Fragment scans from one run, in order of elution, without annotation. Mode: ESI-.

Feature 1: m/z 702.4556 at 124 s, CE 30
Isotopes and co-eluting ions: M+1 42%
141.0183 (189), 365.3120 (76), 409.3002 (846), 589.1908 (484), 628.3898 (599), 628.4175 (999)

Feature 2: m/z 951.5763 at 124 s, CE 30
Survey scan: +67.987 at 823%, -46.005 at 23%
674.3940 (68), 778.5270 (36), 778.5772 (999), 778.6190 (36), 951.5801 (161)

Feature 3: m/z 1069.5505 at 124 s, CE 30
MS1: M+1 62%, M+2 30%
896.5436 (7), 1066.1167 (5), 1069.5553 (999)

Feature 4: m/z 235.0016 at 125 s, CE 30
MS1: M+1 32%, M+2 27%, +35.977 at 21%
61.9889 (999), 157.9927 (28)

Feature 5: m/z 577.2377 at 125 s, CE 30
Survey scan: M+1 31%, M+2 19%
299.0357 (58), 339.0779 (415), 503.3614 (76), 513.2518 (230), 550.3084 (106), 577.2448 (999)

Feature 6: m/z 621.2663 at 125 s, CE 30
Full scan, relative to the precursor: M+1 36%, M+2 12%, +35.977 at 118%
284.2408 (28), 327.2304 (50), 328.2323 (84), 486.2061 (24), 513.2493 (102), 547.3306 (26), 547.3546 (64), 577.2441 (999)

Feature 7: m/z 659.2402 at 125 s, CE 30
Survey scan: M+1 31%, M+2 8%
577.2427 (999), 579.2479 (290), 621.2784 (22), 659.2381 (77)

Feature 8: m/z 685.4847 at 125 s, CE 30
168.0050 (8), 482.4173 (12), 559.2703 (10), 577.2158 (8), 577.2463 (20), 578.2439 (98), 614.4456 (18), 683.3282 (8), 685.4938 (999)

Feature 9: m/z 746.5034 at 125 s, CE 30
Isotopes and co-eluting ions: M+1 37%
301.2173 (233), 325.2115 (40), 462.2862 (9), 685.4979 (12), 746.5015 (999)

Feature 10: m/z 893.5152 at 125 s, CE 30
720.4992 (999), 746.5136 (43), 819.5437 (89), 819.5710 (89), 819.6006 (59), 875.5109 (31), 893.5135 (101)

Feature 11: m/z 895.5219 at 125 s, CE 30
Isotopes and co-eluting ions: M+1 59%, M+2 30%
303.2307 (30), 722.5110 (999), 821.5890 (56)

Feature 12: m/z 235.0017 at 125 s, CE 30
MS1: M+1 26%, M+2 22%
61.9888 (999), 157.9923 (55)

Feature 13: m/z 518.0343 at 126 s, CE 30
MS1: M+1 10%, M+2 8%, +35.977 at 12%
157.9898 (107), 172.0081 (222), 265.0607 (62), 345.0211 (999), 345.0539 (27), 436.2781 (75)

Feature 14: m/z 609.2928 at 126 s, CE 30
436.2812 (999), 533.1660 (195), 565.1812 (28)

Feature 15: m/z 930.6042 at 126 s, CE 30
59.0153 (25), 276.2036 (44), 283.2394 (26), 301.2128 (26), 327.2247 (79), 327.2437 (69), 379.1068 (30), 397.1326 (45), 398.1361 (53), 656.3456 (58), 673.3724 (30), 674.3457 (89), 744.4753 (57), 750.5059 (42), 750.5345 (255), 750.5731 (62), 811.4688 (32), 811.4948 (22), 811.5195 (81), 856.5758 (999), 930.6053 (145)

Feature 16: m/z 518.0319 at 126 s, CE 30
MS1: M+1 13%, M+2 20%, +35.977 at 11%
157.9918 (126), 172.0066 (280), 265.0614 (55), 325.3123 (22), 345.0207 (999), 436.2858 (47)

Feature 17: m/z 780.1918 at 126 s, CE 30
157.9889 (218), 259.2396 (61), 303.2263 (166), 331.2601 (202), 332.2803 (43), 418.2692 (44), 466.3337 (58), 494.3678 (109), 531.1646 (563), 547.1669 (51), 549.2796 (51), 563.1866 (204), 600.4111 (53), 607.1670 (497), 607.1875 (999), 703.5408 (72), 706.5062 (126), 706.5386 (127), 722.4933 (44), 722.5216 (58), 730.5763 (261), 780.2003 (74)

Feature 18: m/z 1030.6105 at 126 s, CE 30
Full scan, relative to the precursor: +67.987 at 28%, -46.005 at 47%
61.9873 (23), 172.0110 (490), 173.0098 (54), 234.9996 (583), 397.1235 (204), 712.2944 (109), 750.5215 (168), 857.5839 (999), 857.6437 (267), 956.6983 (63), 968.5931 (191), 968.6390 (318), 970.5267 (255), 970.5649 (156), 1030.6178 (328)

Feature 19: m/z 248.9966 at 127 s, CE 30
248.9811 (999)

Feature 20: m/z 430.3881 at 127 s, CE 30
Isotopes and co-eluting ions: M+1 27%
59.0138 (796), 61.9876 (96), 79.9583 (327), 172.0082 (999)

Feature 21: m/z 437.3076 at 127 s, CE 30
61.9906 (31), 78.9573 (164), 84.0060 (24), 140.0049 (328), 196.0354 (999), 197.0342 (74), 197.0445 (74), 239.2383 (306), 240.2366 (492), 240.2532 (123)

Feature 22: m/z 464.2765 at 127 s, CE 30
78.9588 (161), 140.0092 (302), 152.9935 (441), 196.0384 (999), 224.0324 (77), 239.2330 (160), 267.2715 (539), 375.2282 (341), 393.2367 (483), 403.2573 (326)

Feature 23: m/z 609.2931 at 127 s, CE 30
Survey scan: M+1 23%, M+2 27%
403.2547 (74), 436.2811 (999), 464.2913 (66), 464.3138 (198), 533.1691 (360), 533.2021 (42), 565.1945 (44)

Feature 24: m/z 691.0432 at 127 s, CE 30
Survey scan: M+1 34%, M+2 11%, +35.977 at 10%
157.9919 (39), 345.0187 (999)

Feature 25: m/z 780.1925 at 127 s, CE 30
79.9576 (116), 157.9891 (387), 281.2467 (54), 303.2217 (169), 303.2387 (169), 303.2558 (56), 331.2552 (354), 332.2731 (177), 494.3549 (144), 531.1732 (224), 531.1910 (75), 607.1836 (999), 607.2238 (320), 730.5745 (877), 778.1021 (362)

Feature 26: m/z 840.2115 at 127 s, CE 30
303.2216 (26), 303.2411 (26), 531.1758 (28), 549.1831 (52), 607.1768 (456), 667.1901 (572), 667.2123 (999), 720.4692 (66), 766.5102 (61), 766.5451 (486), 766.5742 (119), 766.5936 (116), 778.5582 (41), 780.1840 (110), 780.5471 (110), 780.5702 (96), 780.6016 (83), 790.5435 (83)

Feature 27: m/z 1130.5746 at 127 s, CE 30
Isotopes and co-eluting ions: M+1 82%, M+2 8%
172.0101 (81), 174.0241 (108), 275.2019 (34), 345.0182 (95), 379.1306 (60), 397.1361 (102), 655.3148 (26), 655.3472 (210), 673.3448 (53), 681.3448 (80), 699.3652 (108), 840.5135 (89), 957.5193 (412), 957.5500 (285), 957.5814 (428), 1130.5792 (999)

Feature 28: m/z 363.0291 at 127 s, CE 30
79.9594 (501), 110.0647 (104), 129.0238 (75), 172.0084 (972), 190.0202 (999)

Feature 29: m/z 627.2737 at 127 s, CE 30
436.2759 (74), 547.2509 (21), 600.3924 (194), 627.2830 (999)

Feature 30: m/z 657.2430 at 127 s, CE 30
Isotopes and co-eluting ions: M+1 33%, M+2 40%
513.2428 (29), 577.2438 (999), 621.2692 (32), 657.2495 (21)

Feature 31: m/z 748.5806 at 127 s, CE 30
257.2281 (41), 301.2155 (999), 303.2328 (767), 462.2962 (279), 464.3081 (226), 657.4974 (316)

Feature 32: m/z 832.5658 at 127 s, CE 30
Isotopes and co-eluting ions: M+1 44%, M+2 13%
325.2027 (8), 345.2423 (7), 363.2567 (24), 364.1900 (12), 418.2675 (15), 436.2935 (6), 484.2781 (7), 659.5020 (16), 702.4825 (8), 711.5344 (27), 744.4823 (62), 750.5359 (32), 758.5505 (8), 758.5963 (68), 758.6535 (8), 763.5295 (6), 770.6284 (10), 780.5970 (59), 782.6050 (43), 800.5412 (126), 800.5713 (11), 832.5754 (999)

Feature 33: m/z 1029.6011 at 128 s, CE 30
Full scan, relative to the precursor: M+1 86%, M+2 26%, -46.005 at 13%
79.9589 (88), 172.0008 (194), 234.9962 (38), 750.5131 (203), 750.5494 (913), 967.5828 (154), 967.6229 (999), 969.6552 (231), 1011.5576 (314)

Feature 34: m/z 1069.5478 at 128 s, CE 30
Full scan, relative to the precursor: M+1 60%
1069.5597 (999)

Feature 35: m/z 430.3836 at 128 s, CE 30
59.0141 (999), 61.9882 (132), 157.9919 (60), 172.0056 (112), 243.0186 (32), 345.0337 (51)

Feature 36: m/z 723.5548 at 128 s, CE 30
259.2407 (33), 303.2306 (999), 304.2336 (945), 418.2667 (35), 419.2707 (42), 436.2792 (82), 437.2863 (125)

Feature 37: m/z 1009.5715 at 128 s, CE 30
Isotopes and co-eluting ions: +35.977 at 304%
214.0289 (61), 229.1994 (125), 301.2199 (610), 304.2232 (144), 327.2224 (281), 327.2379 (300), 379.1287 (222), 397.1365 (412), 397.1573 (41), 415.1513 (42), 681.3483 (999), 699.3364 (739), 707.3479 (550), 723.4855 (223), 723.5258 (835), 725.3594 (56), 750.5468 (113), 835.5720 (120), 836.5393 (419), 965.6108 (321), 1009.5602 (460), 1009.5801 (296)

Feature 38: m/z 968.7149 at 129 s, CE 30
172.9556 (20), 175.0222 (20), 379.1221 (30), 409.3089 (156), 652.3660 (31), 751.5365 (25), 776.5439 (77), 776.5687 (26), 779.5892 (43), 780.5533 (26), 794.5651 (52), 795.5800 (60), 849.6502 (45), 865.5250 (36), 894.6780 (999), 894.7746 (37), 908.5091 (28), 908.5529 (111), 968.7009 (294), 968.7281 (383)

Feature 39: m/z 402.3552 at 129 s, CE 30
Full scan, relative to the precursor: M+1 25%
59.0121 (999), 61.9888 (200), 87.0113 (99), 129.0175 (48)

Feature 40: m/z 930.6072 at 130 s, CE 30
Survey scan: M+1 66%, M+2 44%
327.2328 (177), 750.5378 (53), 790.5583 (22), 811.5143 (83), 856.5035 (25), 856.5748 (999), 930.6058 (171)

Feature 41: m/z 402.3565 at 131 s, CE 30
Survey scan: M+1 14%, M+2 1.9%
59.0136 (999), 61.9887 (322), 61.9924 (117)

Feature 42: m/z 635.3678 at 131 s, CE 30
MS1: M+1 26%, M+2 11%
462.3021 (297), 508.3225 (125), 608.3569 (841), 635.3727 (999)

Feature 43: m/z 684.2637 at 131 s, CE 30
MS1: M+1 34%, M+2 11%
61.9891 (37), 577.2461 (999), 621.2662 (25)

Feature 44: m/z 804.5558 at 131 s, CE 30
281.2349 (14), 281.2737 (9), 303.2200 (44), 418.2692 (43), 436.2610 (12), 436.2802 (17), 464.3203 (12), 683.5168 (51), 700.4566 (15), 716.4576 (60), 722.5078 (232), 722.5328 (41), 730.5523 (269), 730.5760 (401), 742.5789 (15), 752.5509 (275), 754.5491 (61), 754.5819 (92), 772.5218 (167), 776.5580 (43), 786.5693 (102), 804.5463 (999)

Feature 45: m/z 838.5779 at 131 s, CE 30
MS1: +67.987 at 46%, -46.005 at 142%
255.2216 (25), 301.2130 (53), 730.5659 (69), 752.5565 (42), 764.5440 (999), 764.6249 (99), 778.4818 (107), 778.5419 (29), 778.5827 (414), 781.6000 (86), 804.5496 (58), 838.5780 (59)

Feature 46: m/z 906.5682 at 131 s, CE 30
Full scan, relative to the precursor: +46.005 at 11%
80.9160 (27), 141.0153 (229), 327.2350 (215), 630.3253 (149), 776.5381 (165), 776.5566 (869), 776.6114 (165), 785.3999 (166), 785.5435 (250), 811.4891 (380), 828.5991 (256), 832.5026 (343), 832.5554 (257), 832.5844 (642), 832.6197 (728), 832.6420 (642), 850.6129 (260), 856.5568 (174), 856.5884 (999)

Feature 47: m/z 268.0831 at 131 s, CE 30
59.0135 (562), 59.0199 (150), 61.9877 (999), 143.0045 (583), 194.0479 (680)

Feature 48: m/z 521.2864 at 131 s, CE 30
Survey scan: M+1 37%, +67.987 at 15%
152.9987 (89), 227.0278 (22), 293.2480 (540), 436.2784 (225), 521.2812 (999)

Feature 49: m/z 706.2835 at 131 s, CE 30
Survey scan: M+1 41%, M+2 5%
513.2588 (39), 577.2411 (999), 621.2576 (76)

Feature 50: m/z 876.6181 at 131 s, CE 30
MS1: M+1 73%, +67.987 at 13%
301.2173 (70), 448.3118 (172), 750.5123 (55), 750.5408 (999), 750.6210 (83), 774.5313 (705), 776.5153 (28), 802.5301 (57), 802.5534 (517), 802.5923 (502), 814.5866 (434), 824.5823 (116), 846.6503 (118)

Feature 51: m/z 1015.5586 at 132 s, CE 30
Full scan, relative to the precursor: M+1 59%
273.1871 (134), 275.2036 (29), 301.2122 (141), 305.0961 (61), 379.1173 (56), 397.1308 (416), 415.1523 (47), 653.2943 (163), 681.3297 (83), 681.3666 (129), 699.3147 (46), 699.3596 (999), 699.4186 (46), 955.5369 (440)

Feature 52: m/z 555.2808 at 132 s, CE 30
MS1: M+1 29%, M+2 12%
225.0059 (9), 555.2842 (999)

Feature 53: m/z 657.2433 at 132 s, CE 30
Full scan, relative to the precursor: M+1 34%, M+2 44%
555.2887 (24), 577.2452 (999)

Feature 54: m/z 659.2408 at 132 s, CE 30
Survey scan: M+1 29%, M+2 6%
513.2526 (22), 577.2453 (999), 578.2416 (35), 579.2454 (258)

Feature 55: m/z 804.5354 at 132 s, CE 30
281.2354 (22), 281.2506 (33), 303.2359 (92), 327.2313 (72), 436.2975 (42), 683.4872 (69), 716.4385 (222), 722.5059 (490), 730.5710 (999), 730.5941 (241), 752.5559 (799), 754.5385 (109), 754.5637 (291), 754.5869 (282), 763.5548 (146), 772.5106 (193), 786.5469 (130), 804.5339 (748)

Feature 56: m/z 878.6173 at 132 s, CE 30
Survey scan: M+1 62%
327.2296 (34), 780.5862 (205), 804.5899 (999), 854.6058 (26)

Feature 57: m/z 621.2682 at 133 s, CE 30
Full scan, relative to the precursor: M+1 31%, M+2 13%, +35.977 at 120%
486.2149 (27), 513.2448 (109), 577.2449 (999)

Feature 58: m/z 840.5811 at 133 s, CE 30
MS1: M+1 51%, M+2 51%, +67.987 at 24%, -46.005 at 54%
303.2253 (73), 466.3364 (26), 719.5050 (38), 750.5309 (123), 750.5542 (189), 766.4816 (39), 766.5456 (999), 778.5828 (47), 779.5512 (33), 779.5963 (77), 780.5734 (145), 780.5943 (331), 790.5071 (37), 790.5386 (121), 824.6141 (21)

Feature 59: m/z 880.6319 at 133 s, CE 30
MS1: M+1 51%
303.2399 (20), 736.5286 (32), 760.5419 (23), 778.5742 (31), 794.5715 (21), 805.6009 (25), 806.6023 (999), 818.5886 (28), 818.6108 (35), 880.6403 (78)

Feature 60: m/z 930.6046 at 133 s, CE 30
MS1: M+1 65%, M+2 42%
327.2303 (228), 811.5137 (66), 856.5729 (999), 930.6154 (197)

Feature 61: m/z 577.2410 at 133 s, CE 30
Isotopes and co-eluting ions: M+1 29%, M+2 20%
139.0543 (11), 299.0441 (16), 326.1852 (8), 334.1495 (60), 486.1971 (31), 486.2242 (26), 513.2455 (299), 562.2400 (28), 577.2456 (999)

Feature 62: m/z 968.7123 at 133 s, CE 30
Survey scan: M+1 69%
409.3052 (69), 750.5599 (27), 751.5491 (40), 849.6170 (90), 862.5272 (88), 894.6852 (999), 968.7197 (335)

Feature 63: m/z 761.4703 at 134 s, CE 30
761.5167 (999), 761.6260 (30)

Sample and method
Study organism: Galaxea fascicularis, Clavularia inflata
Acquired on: ABI Sciex 6600 TripleTOF
Preparation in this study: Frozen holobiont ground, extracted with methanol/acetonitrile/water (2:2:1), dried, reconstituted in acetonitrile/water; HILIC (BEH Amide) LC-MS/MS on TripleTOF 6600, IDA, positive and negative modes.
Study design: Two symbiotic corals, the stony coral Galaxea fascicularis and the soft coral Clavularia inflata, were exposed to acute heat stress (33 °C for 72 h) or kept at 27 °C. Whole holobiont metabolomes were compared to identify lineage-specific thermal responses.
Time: 72 h
Material: whole coral holobiont
Treatment: control (27 °C)
Method: HILIC, negative mode
Project: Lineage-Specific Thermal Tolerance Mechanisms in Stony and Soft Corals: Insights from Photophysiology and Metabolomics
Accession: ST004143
